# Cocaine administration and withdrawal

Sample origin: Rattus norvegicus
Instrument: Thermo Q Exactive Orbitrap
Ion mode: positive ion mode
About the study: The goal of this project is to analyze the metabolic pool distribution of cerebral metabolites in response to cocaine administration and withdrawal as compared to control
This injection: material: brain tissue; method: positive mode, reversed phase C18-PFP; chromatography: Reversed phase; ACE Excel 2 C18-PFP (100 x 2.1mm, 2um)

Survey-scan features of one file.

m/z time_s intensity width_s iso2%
146.2 30 7.7e5 4 -
164.8 32 4.9e5 3 -
119.1 32 3.5e5 3 -
138.1 32 3.3e5 3 -
166.1 32 2.6e5 3 -
122.9 33 7.5e6 3 14
150.9 33 3.3e6 3 16
218.8 33 1.4e6 3 -
105.1 33 1.4e6 3 -
136.9 33 1.0e6 3 -
220.9 33 4.6e5 3 -
219.9 33 4.6e5 3 -
232.8 33 2.3e5 4 -
166.9 33 5.1e5 4 -
138.9 33 4.9e5 3 -
133.0 33 4.3e5 4 -
89.2 33 3.2e5 3 -
234.8 33 1.9e5 3 23
121.1 33 1.7e5 3 -
103.2 34 8.3e5 3 -
178.8 34 2.2e5 3 -
147.1 35 2.2e6 2 -
107.1 37 5.0e5 3 -
168.9 37 5.0e5 3 -
191.0 37 4.3e5 3 16
207.0 37 2.5e5 3 -
274.9 37 2.5e5 3 -
258.9 37 2.3e5 2 -
342.8 37 1.9e5 2 -
494.7 37 1.7e5 2 -
326.8 37 1.7e5 2 -
478.7 37 1.6e5 2 -
358.8 37 1.5e5 2 -
290.9 37 1.5e5 3 -
194.1 37 3.9e5 2 -
178.2 37 1.8e5 3 -
213.2 38 5.9e5 1 -
197.2 38 2.6e5 1 -
180.1 38 1.5e5 2 -
349.0 38 1.5e5 2 -
